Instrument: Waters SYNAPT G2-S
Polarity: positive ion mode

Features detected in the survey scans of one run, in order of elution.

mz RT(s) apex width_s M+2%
834.745 665 3.7e2 92 -
400.213 665 2.7e2 28 -
489.192 665 2.7e2 20 -
447.899 665 2.6e2 33 -
198.127 665 2.5e2 53 -
300.884 665 2.5e2 20 -
150.103 670 1.0e3 233 -
354.284 670 9.6e2 96 -
405.173 670 8.4e2 108 -
566.887 670 7.1e2 93 -
350.264 670 5.3e2 35 -
356.192 670 4.3e2 60 -
153.067 670 3.9e2 63 -
546.821 670 3.8e2 133 -
279.193 670 3.7e2 28 -
243.940 670 2.5e2 36 -
464.860 670 2.5e2 36 -
401.217 670 2.0e2 51 -
110.072 673 1.0e3 172 -
708.808 673 7.3e2 96 -
718.835 673 5.8e2 109 -
533.218 673 4.0e2 121 -
122.072 673 3.6e2 61 -
376.216 673 3.6e2 120 -
260.897 673 3.6e2 104 -
352.102 678 4.6e2 157 -
831.684 678 4.3e2 76 -
272.154 678 4.2e2 41 -
259.154 678 3.9e2 53 -
225.111 678 3.4e2 40 -
165.048 678 2.9e2 84 -
299.111 678 2.6e2 36 -
162.113 678 2.4e2 40 -
341.268 681 7.7e2 68 -
153.103 681 5.7e2 185 -
313.235 681 4.8e2 124 -
159.100 681 3.5e2 56 -
259.148 681 3.4e2 44 -
241.177 681 3.2e2 104 -
672.766 681 3.1e2 56 -
266.843 681 2.7e2 32 -
132.081 681 2.6e2 20 -
367.153 686 1.0e3 25 -
174.082 686 9.1e2 72 -
259.115 686 6.1e2 136 -
733.550 686 5.1e2 20 -
179.118 686 4.9e2 152 -
844.782 686 4.2e2 51 -
342.868 686 4.1e2 43 -
327.252 686 3.9e2 48 -
455.313 686 3.7e2 20 -
299.146 686 3.0e2 40 -
232.170 686 2.9e2 20 -
377.120 690 5.7e2 197 -
287.146 690 4.4e2 153 -
818.767 690 3.5e2 71 -
373.217 690 3.3e2 23 -
207.123 690 3.2e2 72 -
377.210 690 3.2e2 31 -
186.127 690 2.1e2 40 -
108.081 693 7.1e2 225 -
177.114 693 6.9e2 153 -
677.438 693 5.1e2 20 -
107.061 693 5.0e2 53 -
138.092 693 4.4e2 270 -
786.818 693 4.3e2 36 -
127.087 693 3.5e2 56 -
630.790 693 3.4e2 23 -
307.187 693 3.3e2 44 -
207.098 693 3.0e2 36 -
168.080 693 2.9e2 25 -
733.533 693 2.8e2 36 -
590.801 693 2.3e2 43 -
377.177 693 2.1e2 36 -
289.178 693 2.0e2 40 -
245.137 698 5.4e2 161 -
231.144 698 4.3e2 76 -
183.096 698 3.1e2 72 -
126.067 698 3.1e2 44 -
425.136 701 4.1e2 81 -
551.628 701 4.0e2 28 -
141.103 701 2.8e2 107 -
192.125 701 2.6e2 20 -
192.140 701 2.5e2 21 -
226.159 706 6.5e2 218 -
220.113 706 5.4e2 16 -
465.172 706 4.9e2 40 -
273.132 706 3.4e2 56 -
308.208 706 3.3e2 44 -
180.102 706 3.2e2 84 -
136.076 706 3.0e2 76 -
353.208 706 2.5e2 64 -
357.147 709 2.5e3 36 -
373.121 709 1.5e3 31 -
271.152 709 1.4e3 238 -
271.188 709 1.1e3 222 -
111.092 709 9.7e2 197 -
478.835 709 5.3e2 96 -
180.114 709 5.0e2 109 -
557.092 709 2.4e2 28 -
445.164 709 2.3e2 33 -
631.112 714 3.0e3 12 -
355.070 714 9.4e2 23 -
469.327 714 7.8e2 20 -
485.303 714 6.6e2 28 -
153.114 714 5.8e2 222 -
325.142 714 5.2e2 20 -
194.129 714 5.2e2 185 -
421.232 714 4.9e2 59 -
189.052 714 4.6e2 89 -
386.842 714 3.9e2 104 -
221.075 714 3.8e2 92 -
792.770 714 3.8e2 101 -
810.740 714 3.4e2 53 -
766.758 714 3.4e2 28 -
362.150 714 3.3e2 60 -
398.242 714 2.5e2 48 -
206.191 714 2.5e2 48 -
271.116 714 2.4e2 56 -
175.123 714 2.4e2 28 -
257.136 718 1.6e3 225 -
441.109 718 3.0e2 15 -
317.137 718 2.6e2 36 -
159.092 718 2.5e2 28 -
122.097 721 2.0e3 237 -
706.132 721 1.4e3 15 -
666.985 721 6.2e2 15 -
669.463 721 5.8e2 15 -
114.894 721 5.3e2 149 -
389.096 721 4.8e2 40 -
313.162 721 4.6e2 145 -
161.108 721 4.5e2 100 -
122.072 721 4.1e2 20 -
214.113 721 4.0e2 25 -
400.820 721 3.9e2 53 -
299.109 721 3.5e2 20 -
140.083 721 3.3e2 64 -
428.825 721 3.1e2 51 -
235.132 721 2.9e2 33 -
193.109 721 2.7e2 35 -
169.134 721 2.4e2 40 -
355.153 726 2.2e3 28 -
371.126 726 1.8e3 20 -
174.103 726 4.8e2 92 -
719.542 726 3.9e2 53 -
228.232 726 3.3e2 76 -
770.848 726 2.5e2 28 -
123.092 729 2.1e3 229 -
343.172 729 6.7e2 79 -
227.125 729 6.4e2 56 -
124.076 729 3.5e2 124 -
399.248 729 3.3e2 84 -
181.134 729 3.0e2 72 -
401.142 729 2.9e2 33 -
182.191 729 2.8e2 48 -
217.084 729 2.6e2 40 -
126.087 734 4.8e2 76 -
426.829 734 4.2e2 197 -
488.868 734 4.0e2 41 -
163.087 734 3.4e2 44 -
395.239 734 3.0e2 33 -
104.071 734 2.7e2 79 -
658.789 734 2.5e2 61 -
338.108 734 2.2e2 36 -
230.248 737 1.4e3 233 -
421.149 737 4.6e2 43 -
262.180 737 4.6e2 180 -
164.081 737 3.6e2 48 -
256.264 737 3.5e2 36 -
536.166 737 3.5e2 69 -
802.795 737 3.4e2 31 -
413.323 737 2.9e2 72 -
191.093 737 2.8e2 43 -
279.191 737 2.8e2 36 -
179.064 742 1.6e3 254 -
175.098 742 4.9e2 36 -
506.842 742 2.6e2 76 -
537.353 746 2.3e3 25 -
612.186 746 5.8e2 31 -
255.120 746 5.7e2 81 -
718.828 746 4.8e2 64 -
430.388 746 4.6e2 76 -
277.106 746 4.1e2 56 -
159.092 746 2.5e2 15 -
149.088 746 2.4e2 33 -
708.510 749 3.0e3 12 -
684.202 749 8.6e2 61 -
355.284 749 6.7e2 112 -
201.111 749 6.6e2 149 -
304.300 749 6.3e2 69 -
787.585 749 5.7e2 36 -
373.221 749 5.5e2 84 -
188.118 749 4.2e2 71 -
221.115 749 3.1e2 56 -
200.184 749 2.5e2 16 -
789.634 749 2.3e2 31 -
557.094 749 2.2e2 33 -
536.790 749 2.0e2 31 -
285.202 754 7.5e2 84 -
766.764 754 4.5e2 48 -
